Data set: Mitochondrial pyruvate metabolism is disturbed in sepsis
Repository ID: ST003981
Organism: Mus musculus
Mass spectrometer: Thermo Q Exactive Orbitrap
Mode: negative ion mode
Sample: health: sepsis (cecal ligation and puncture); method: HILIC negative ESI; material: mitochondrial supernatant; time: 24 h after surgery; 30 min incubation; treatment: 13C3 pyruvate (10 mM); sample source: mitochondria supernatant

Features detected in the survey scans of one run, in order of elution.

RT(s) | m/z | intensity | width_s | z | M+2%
1456 | 308.146 | 4.7e6 | 22 | - | -
1456 | 297.180 | 2.0e6 | 16 | 1 | -
1456 | 521.323 | 1.5e6 | 17 | - | -
1456 | 311.121 | 8.8e5 | 17 | - | -
1456 | 450.234 | 4.9e5 | 19 | - | -
1456 | 342.154 | 4.6e5 | 26 | - | -
1456 | 401.264 | 4.0e5 | 31 | - | -
1456 | 467.312 | 1.5e6 | 17 | 1 | -
1456 | 455.311 | 1.4e6 | 18 | - | -
1456 | 226.155 | 9.2e5 | 8 | - | -
1456 | 485.359 | 3.5e5 | 14 | - | -
1456 | 586.335 | 3.2e5 | 5 | - | -
1456 | 439.280 | 3.1e5 | 22 | - | -
1456 | 441.332 | 3.1e5 | 9 | - | -
1457 | 126.129 | 2.0e6 | 15 | - | -
1457 | 322.131 | 1.5e6 | 21 | - | -
1457 | 508.339 | 8.5e5 | 21 | 1 | -
1457 | 438.215 | 5.8e5 | 9 | - | -
1457 | 380.076 | 4.3e5 | 15 | - | -
1457 | 481.291 | 4.0e5 | 38 | - | -
1457 | 484.302 | 3.3e5 | 12 | - | -
1457 | 170.122 | 3.2e5 | 10 | - | -
1458 | 226.150 | 4.3e6 | 14 | 1 | 11
1458 | 326.068 | 2.0e6 | 14 | - | -
1458 | 437.222 | 1.3e6 | 14 | 1 | -
1458 | 226.054 | 1.0e6 | 4 | - | -
1458 | 724.412 | 8.5e5 | 13 | - | -
1458 | 453.312 | 7.7e5 | 14 | - | -
1458 | 524.342 | 5.7e5 | 32 | - | -
1458 | 477.285 | 4.3e5 | 13 | - | -
1458 | 467.275 | 3.8e5 | 15 | - | -
1458 | 528.328 | 3.6e5 | 22 | - | -
1458 | 636.495 | 3.4e5 | 12 | - | -
1458 | 117.925 | 3.0e5 | 20 | - | -
1458 | 553.313 | 6.3e5 | 14 | - | -
1458 | 653.494 | 5.1e5 | 15 | - | -
1458 | 570.339 | 4.5e5 | 16 | - | -
1458 | 429.260 | 3.9e5 | 21 | - | -
1458 | 100.926 | 3.0e5 | 71 | - | -
1458 | 465.296 | 3.0e5 | 12 | - | -
1459 | 262.120 | 1.4e6 | 21 | - | -
1459 | 388.196 | 4.7e5 | 24 | - | -
1459 | 628.283 | 4.4e5 | 24 | - | -
1459 | 226.608 | 3.3e5 | 6 | - | -
1459 | 456.315 | 3.3e5 | 22 | - | -
1460 | 182.155 | 2.7e6 | 17 | - | -
1460 | 229.151 | 7.9e5 | 15 | - | -
1460 | 264.118 | 4.4e5 | 21 | - | -
1460 | 475.278 | 1.0e7 | 14 | 1 | -
1460 | 171.122 | 5.1e6 | 18 | - | -
1460 | 270.170 | 3.8e6 | 35 | - | -
1460 | 326.159 | 8.4e5 | 54 | - | -
1460 | 497.322 | 6.5e5 | 25 | - | -
1460 | 524.370 | 4.6e5 | 21 | - | -
1460 | 470.331 | 3.7e5 | 27 | - | -
1460 | 240.870 | 3.2e5 | 4 | - | -
1461 | 228.151 | 6.3e6 | 17 | 1 | -
1461 | 523.339 | 1.5e6 | 36 | - | -
1461 | 652.490 | 1.2e6 | 16 | - | -
1461 | 309.150 | 7.2e5 | 22 | - | -
1461 | 493.327 | 6.5e5 | 25 | - | -
1461 | 118.927 | 4.1e5 | 77 | - | -
1461 | 372.033 | 3.4e5 | 13 | - | -
1461 | 336.147 | 3.3e5 | 15 | - | -
1462 | 406.207 | 6.5e5 | 21 | - | -
1462 | 228.148 | 4.6e6 | 17 | 1 | -
1462 | 128.108 | 4.3e6 | 17 | - | -
1462 | 538.349 | 3.7e5 | 23 | - | -
1462 | 285.189 | 3.1e5 | 10 | - | -
1463 | 284.149 | 1.8e6 | 30 | - | -
1463 | 539.334 | 1.4e6 | 25 | - | -
1463 | 324.120 | 9.4e5 | 19 | - | -
1463 | 453.309 | 6.2e5 | 11 | - | -
1463 | 225.683 | 3.5e5 | 3 | - | -
1463 | 207.122 | 3.2e5 | 25 | - | -
1463 | 283.263 | 3.0e5 | 6 | - | -
1463 | 226.151 | 3.8e6 | 9 | - | -
1463 | 226.153 | 1.6e6 | 5 | - | -
1463 | 507.344 | 1.0e6 | 29 | - | -
1463 | 226.109 | 8.5e5 | 18 | - | -
1463 | 207.051 | 3.2e5 | 35 | - | -
1464 | 226.139 | 5.7e6 | 10 | - | -
1464 | 226.158 | 9.2e5 | 5 | - | -
1464 | 495.343 | 6.9e5 | 24 | - | -
1464 | 580.433 | 5.4e5 | 19 | - | -
1464 | 310.125 | 3.7e5 | 31 | - | -
1464 | 298.128 | 3.6e5 | 19 | - | -
1464 | 439.317 | 3.0e5 | 7 | - | -
1464 | 509.323 | 5.4e5 | 39 | - | -
1464 | 555.329 | 4.6e5 | 52 | - | -
1464 | 183.158 | 3.4e5 | 16 | - | -
1464 | 285.152 | 3.0e5 | 22 | - | -
1465 | 468.307 | 3.8e5 | 14 | - | -
1465 | 507.268 | 3.4e5 | 6 | - | -
1466 | 226.164 | 3.2e5 | 6 | - | -
1466 | 101.024 | 9.3e6 | 375 | 1 | -
1466 | 540.365 | 4.3e5 | 26 | - | -
1467 | 258.134 | 8.4e6 | 15 | 1 | -
1467 | 512.334 | 1.8e6 | 13 | 1 | -
1467 | 102.056 | 3.8e5 | 53 | - | -
